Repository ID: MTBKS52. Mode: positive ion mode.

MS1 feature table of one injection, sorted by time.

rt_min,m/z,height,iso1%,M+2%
15.90,511.500,3.1e1,-,-
15.90,756.711,1.8e1,-,-
15.90,498.891,1.4e1,-,-
15.90,101.005,1.2e1,-,-
15.90,768.716,1.1e1,-,-
15.91,484.471,3.9e1,-,-
15.91,537.519,3.8e1,-,-
15.91,182.966,3.4e1,-,-
15.91,653.666,3.3e1,-,-
15.91,517.452,1.6e1,-,-
15.91,513.501,1.5e1,-,-
15.91,185.111,1.0e1,-,-
15.92,496.477,5.7e1,-,-
15.92,614.556,5.6e1,-,-
15.92,702.677,4.4e1,-,-
15.92,617.575,4.0e1,-,-
15.92,384.333,3.4e1,-,-
15.92,625.621,3.3e1,-,-
15.92,544.480,3.0e1,-,-
15.92,703.654,2.6e1,-,-
15.92,756.750,2.0e1,-,-
15.92,663.448,1.5e1,-,-
15.92,249.912,1.1e1,-,-
15.92,624.635,7.1e1,-,-
15.92,535.495,3.7e1,-,-
15.92,497.487,2.5e1,-,-
15.92,519.466,1.3e1,-,-
15.93,652.654,6.4e1,-,-
15.93,577.537,6.1e1,-,-
15.93,146.977,4.2e1,-,-
15.93,700.677,3.6e1,-,-
15.93,671.620,3.2e1,-,-
15.93,782.705,1.6e1,-,-
15.94,532.481,4.3e1,-,-
15.94,693.690,2.4e1,-,-
15.94,468.450,2.2e1,-,-
15.94,186.147,1.5e1,-,-
15.95,579.553,6.6e1,-,-
15.95,678.684,5.6e1,-,-
15.95,603.553,4.8e1,-,-
15.95,525.514,4.2e1,-,-
15.95,470.461,2.6e1,-,-
15.95,265.954,2.5e1,-,-
15.95,504.454,2.1e1,-,-
15.95,711.652,1.5e1,-,-
15.96,528.538,3.5e1,-,-
15.96,732.712,3.5e1,-,-
15.96,629.579,3.3e1,-,-
15.96,509.490,3.2e1,-,-
15.96,469.915,1.2e1,-,-
15.96,442.326,1.1e1,-,-
15.97,565.543,5.4e1,-,-
15.97,633.598,4.9e1,-,-
15.97,673.624,3.3e1,-,-
15.97,139.986,6.8e1,-,-
15.97,645.608,3.4e1,-,-
15.97,714.672,3.0e1,-,-
15.97,113.013,2.7e1,-,-
15.97,498.885,2.3e1,-,-
15.97,754.702,1.9e1,-,-
15.97,399.297,1.7e1,-,-
15.98,284.294,6.6e1,-,-
15.98,581.575,6.3e1,-,-
15.98,551.528,6.1e1,-,-
15.98,572.509,4.1e1,-,-
15.98,140.991,4.1e1,-,-
15.98,518.457,3.3e1,-,-
15.98,523.495,3.2e1,-,-
15.98,115.963,1.4e1,-,-
15.98,780.704,1.1e1,-,-
15.99,619.594,5.2e1,-,-
15.99,642.594,5.2e1,-,-
15.99,597.600,5.1e1,-,-
15.99,496.476,4.8e1,-,-
15.99,718.696,3.6e1,-,-
16.00,642.580,4.6e1,-,-
16.00,430.915,3.6e1,-,-
16.00,573.502,3.0e1,-,-
16.00,362.914,2.3e1,-,-
16.00,543.572,1.7e1,-,-
16.01,534.486,6.6e1,-,-
16.01,498.491,4.6e1,-,-
16.01,647.628,4.3e1,-,-
16.01,631.581,4.1e1,-,-
16.01,537.516,3.9e1,-,-
16.01,525.521,3.6e1,-,-
16.01,528.529,3.2e1,-,-
16.01,685.636,2.4e1,-,-
16.02,690.674,5.0e1,-,-
16.02,539.531,4.5e1,-,-
16.02,661.644,4.3e1,-,-
16.02,730.721,2.7e1,-,-
16.02,746.736,1.9e1,-,-
16.02,742.717,1.8e1,-,-
16.03,664.659,6.9e1,-,-
16.03,656.598,4.9e1,-,-
16.03,615.560,3.5e1,-,-
16.03,470.471,2.5e1,-,-
16.03,478.429,2.2e1,-,-
16.03,141.966,4.9e1,-,-
16.03,572.514,4.5e1,-,-
16.03,651.637,3.9e1,-,-
16.03,729.707,1.4e1,-,-
16.03,452.422,1.0e1,-,-
16.04,609.601,5.7e1,-,-
16.04,674.650,5.6e1,-,-
16.04,600.543,5.5e1,-,-
16.04,619.578,5.3e1,-,-
16.04,397.288,4.5e1,-,-
16.05,584.587,4.1e1,-,-
16.05,413.267,3.6e1,-,-
16.05,641.567,2.3e1,-,-
16.05,478.438,2.1e1,-,-
16.05,369.283,1.4e1,-,-
16.06,676.665,6.2e1,-,-
16.06,583.586,4.4e1,-,-
16.06,631.596,4.3e1,-,-
16.06,744.726,2.2e1,-,-
16.06,142.991,1.6e1,-,-
16.07,579.559,6.8e1,-,-
16.07,526.521,6.6e1,-,-
16.07,605.571,6.1e1,-,-
16.07,560.512,5.4e1,-,-
16.07,520.479,5.3e1,-,-
16.07,494.466,4.1e1,-,-
16.08,652.649,7.2e1,-,-
16.08,678.673,5.5e1,-,-
16.08,591.552,5.5e1,-,-
16.08,512.517,5.4e1,-,-
16.08,532.472,4.3e1,-,-
16.08,492.441,2.4e1,-,-
16.08,617.568,5.1e1,-,-
16.08,714.686,3.5e1,-,-
16.08,523.494,2.9e1,-,-
16.08,111.516,2.7e1,-,-
16.09,551.524,5.4e1,-,-
16.09,700.656,4.6e1,-,-
16.09,673.623,3.4e1,-,-
16.09,573.501,2.7e1,-,-
16.10,508.474,5.7e1,-,-
16.10,625.638,3.5e1,-,-
16.10,482.463,3.4e1,-,-
16.10,484.481,3.4e1,-,-
16.10,140.993,2.1e1,-,-
16.10,545.474,1.9e1,-,-
16.10,186.153,1.0e1,-,-
16.11,658.617,6.7e1,-,-
16.11,565.535,6.2e1,-,-
16.11,158.966,5.5e1,-,-
16.11,535.496,3.3e1,-,-
16.11,679.690,2.3e1,-,-
16.11,129.984,2.0e1,-,-
16.11,142.986,1.4e1,-,-
16.12,595.592,5.7e1,-,-
16.12,609.597,5.5e1,-,-
16.12,510.488,5.4e1,-,-
16.12,532.476,4.4e1,-,-
16.12,541.536,3.6e1,-,-
16.12,687.648,3.3e1,-,-
16.12,698.666,3.1e1,-,-
16.12,441.314,2.9e1,-,-
16.12,702.852,2.2e1,-,-
16.12,182.968,2.2e1,-,-
16.13,497.488,2.6e1,-,-
16.13,544.478,2.4e1,-,-
16.13,136.019,1.7e1,-,-
16.13,707.473,1.3e1,-,-
16.14,579.549,6.6e1,-,-
16.14,637.631,5.7e1,-,-
16.14,642.577,5.2e1,-,-
16.14,498.499,5.1e1,32,-
16.14,143.957,4.7e1,-,-
16.14,569.571,4.7e1,-,-
16.14,558.498,3.9e1,-,-
16.14,559.491,2.8e1,-,-
16.14,498.895,2.3e1,-,-
16.14,756.711,2.2e1,-,-
16.14,440.411,1.2e1,-,-
16.14,642.591,5.2e1,-,-
16.14,649.637,4.6e1,-,-
16.14,549.511,4.2e1,-,-
16.14,716.699,3.1e1,-,-
16.14,742.704,2.3e1,-,-
16.15,623.617,5.8e1,-,-
16.15,612.545,3.9e1,-,-
16.15,141.954,2.4e1,-,-
16.16,520.475,5.5e1,-,-
16.16,563.529,4.6e1,-,-
16.16,494.456,3.4e1,-,-
16.16,698.635,2.7e1,-,-
16.16,533.470,2.7e1,-,-
16.16,530.441,2.1e1,-,-
16.16,112.517,1.6e1,-,-
16.16,107.965,1.2e1,-,-
16.17,603.557,5.2e1,-,-
16.17,659.613,4.8e1,-,-
16.17,677.661,3.8e1,-,-
16.17,714.676,2.8e1,-,-
16.17,519.453,1.8e1,-,-
16.17,401.921,1.3e1,-,-
16.17,110.016,1.2e1,-,-
16.18,595.581,6.6e1,-,-
16.18,614.547,5.4e1,-,-
16.18,537.521,4.1e1,-,-
16.18,143.071,3.3e1,-,-
16.18,509.475,2.8e1,-,-
16.18,466.434,1.6e1,-,-
16.18,469.913,1.5e1,-,-
16.18,784.729,1.3e1,-,-
16.19,658.605,6.1e1,-,-
16.19,686.651,4.3e1,-,-
16.19,570.584,4.1e1,35,-
16.19,714.660,3.8e1,-,-
16.19,170.092,1.4e1,-,-
16.19,741.668,1.3e1,-,-
16.19,101.503,8.1e0,-,-
16.19,644.599,6.9e1,-,-
16.19,621.609,6.7e1,-,-
16.19,688.660,5.8e1,-,-
16.19,589.532,4.6e1,-,-
16.19,539.516,4.4e1,-,-
16.19,413.272,4.2e1,-,-
16.19,525.509,3.8e1,-,-
16.19,537.508,3.7e1,-,-
16.19,720.721,2.9e1,-,-
16.19,103.954,2.5e1,-,-
16.20,534.499,6.3e1,-,-
16.20,553.542,5.6e1,-,-
16.20,575.532,3.8e1,-,-
16.20,712.672,3.3e1,-,-
16.20,675.635,3.3e1,-,-
16.20,728.687,2.9e1,-,-
16.20,516.447,1.7e1,-,-
16.20,542.430,1.2e1,-,-
16.21,609.603,6.1e1,-,-
16.21,838.819,2.4e1,-,-
16.21,145.955,1.9e1,-,-
16.21,537.896,1.6e1,-,-
16.22,593.576,7.1e1,-,-
16.22,702.674,4.5e1,-,-
16.22,520.483,4.4e1,-,-
16.22,506.458,3.8e1,-,-
16.22,558.491,3.5e1,-,-
16.22,561.520,3.4e1,-,-
16.22,671.610,3.2e1,-,-
16.22,718.697,3.2e1,-,-
16.22,514.521,2.6e1,-,-
16.22,185.106,9.2e0,-,-
16.23,567.554,6.9e1,-,-
16.23,665.665,4.3e1,-,-
16.23,518.463,3.0e1,-,-
16.23,492.450,2.8e1,-,-
16.23,547.513,2.5e1,-,-
16.23,514.536,2.4e1,-,-
16.23,407.326,1.9e1,-,-
16.23,113.014,1.4e1,-,-
16.24,548.516,7.1e1,-,-
16.24,583.584,4.3e1,-,-
16.24,478.435,1.4e1,-,-
16.25,510.489,6.2e1,-,-
16.25,565.542,5.7e1,-,-
16.25,635.610,5.3e1,-,-
16.25,146.979,4.5e1,-,-
16.25,572.503,3.7e1,-,-
16.25,494.468,3.3e1,-,-
16.25,507.464,1.9e1,-,-
16.25,642.576,5.5e1,-,-
16.25,575.508,4.0e1,-,-
16.25,702.852,2.4e1,-,-
16.25,442.432,1.2e1,-,-
16.26,508.475,5.1e1,-,-
16.26,496.482,4.5e1,-,-
16.26,726.685,2.3e1,-,-
16.26,313.236,1.8e1,-,-
16.26,537.896,1.6e1,-,-
16.27,548.505,7.2e1,-,-
16.27,661.626,4.9e1,-,-
16.27,647.624,4.6e1,-,-
16.27,498.488,4.5e1,-,-
16.27,693.689,2.6e1,-,-
16.27,519.465,2.3e1,-,-
16.27,707.734,2.1e1,-,-
16.27,186.976,1.3e1,-,-
16.28,595.591,6.8e1,-,-
16.28,522.493,6.4e1,-,-
16.28,674.646,5.6e1,-,-
16.28,534.490,5.4e1,-,-
16.28,631.587,4.6e1,-,-
16.28,716.688,3.8e1,-,-
16.28,708.722,3.5e1,-,-
16.28,746.736,3.2e1,-,-
16.28,509.485,3.2e1,-,-
16.28,413.260,3.1e1,-,-
16.28,521.465,2.8e1,-,-
16.29,660.636,7.0e1,-,-
16.29,551.525,5.4e1,-,-
16.29,546.490,4.6e1,-,-
16.29,651.650,4.3e1,-,-
16.29,696.636,3.8e1,-,-
16.29,561.508,3.2e1,-,-
16.29,482.467,2.9e1,-,-
16.29,559.495,2.1e1,-,-
16.29,136.016,1.5e1,-,-
16.30,635.617,5.8e1,-,-
16.30,614.545,5.2e1,-,-
16.30,692.693,4.9e1,-,-
16.30,572.513,4.8e1,-,-
16.30,615.544,3.5e1,-,-
16.30,712.684,3.1e1,-,-
16.30,667.678,2.7e1,-,-
16.30,326.870,1.4e1,-,-
16.30,184.984,2.9e1,-,-
16.30,514.522,2.4e1,-,-
16.30,500.514,2.3e1,-,-
16.31,616.565,7.0e1,-,-
16.31,570.582,4.1e1,-,-
16.31,700.667,3.8e1,-,-
16.31,677.669,3.6e1,-,-
16.31,713.631,1.6e1,-,-
16.32,607.590,6.5e1,-,-
16.32,619.588,6.3e1,-,-
16.32,591.557,6.0e1,-,-
16.32,597.612,3.7e1,-,-
16.32,545.474,2.4e1,-,-
16.32,443.333,2.1e1,-,-
16.32,499.493,2.1e1,-,-
16.33,508.483,5.5e1,-,-
16.33,510.497,5.5e1,-,-
16.33,704.692,4.6e1,-,-
16.33,718.695,4.2e1,-,-
16.33,558.497,3.8e1,-,-
16.33,556.574,3.8e1,-,-
16.33,184.977,2.3e1,-,-
16.33,443.323,2.0e1,-,-
16.33,485.481,1.2e1,-,-
16.34,602.557,7.1e1,-,-
16.34,534.498,5.5e1,-,-
16.34,585.497,2.6e1,-,-
16.34,500.508,1.9e1,-,-
16.34,529.418,1.7e1,-,-
16.34,421.319,1.7e1,-,-
16.34,112.516,1.0e1,-,-
16.35,574.527,6.8e1,-,-
16.35,617.565,5.4e1,-,-
16.35,623.618,5.0e1,-,-
16.35,560.512,5.0e1,-,-
16.35,647.620,5.0e1,-,-
16.35,535.488,3.4e1,-,-
16.35,743.715,1.6e1,-,-
16.35,105.955,1.5e1,-,-
16.36,635.611,5.4e1,-,-
16.36,537.511,4.3e1,-,-
16.36,532.483,4.3e1,-,-
16.36,677.652,3.8e1,-,-
16.36,549.512,3.7e1,-,-
16.36,612.627,2.6e1,-,-
16.36,495.467,2.1e1,-,-
16.36,557.582,2.0e1,-,-
16.36,540.538,7.1e1,-,-
16.36,579.553,6.3e1,-,-
16.36,534.490,6.2e1,53,-
16.36,430.907,5.3e1,-,-
16.36,577.529,5.0e1,-,-
16.37,662.646,6.4e1,-,-
16.37,631.583,5.3e1,-,-
16.37,512.508,5.1e1,-,-
16.37,584.607,4.1e1,-,-
16.37,140.994,2.2e1,-,-
16.37,485.343,1.8e1,-,-
16.37,751.504,1.3e1,-,-
16.37,493.456,1.3e1,-,-
16.38,684.635,4.8e1,-,-
16.38,639.656,3.2e1,-,-
16.38,687.635,2.8e1,-,-
16.38,100.504,2.0e1,-,-
16.38,470.447,2.0e1,-,-
16.38,197.976,9.1e0,-,-
16.39,616.574,6.2e1,-,-
16.39,633.592,5.9e1,-,-
16.39,539.531,4.9e1,-,-
16.39,682.638,3.1e1,-,-
16.39,777.690,2.1e1,-,-
16.40,674.640,6.7e1,-,-
16.40,265.960,4.7e1,-,-
16.40,520.477,4.4e1,-,-
16.40,675.630,4.3e1,-,-
16.40,754.688,1.8e1,-,-
16.41,644.592,7.1e1,65,-
16.41,688.654,5.9e1,-,-
16.41,586.521,4.8e1,-,-
16.41,338.337,3.7e1,-,-
16.41,671.615,3.3e1,-,-
16.41,701.665,2.6e1,-,-
16.41,545.473,2.4e1,-,-
16.41,326.865,1.7e1,-,-
16.41,651.644,4.8e1,-,-
16.41,146.981,4.6e1,-,-
16.41,541.544,3.1e1,-,-
16.41,730.705,2.5e1,-,-
16.41,745.719,1.7e1,-,-
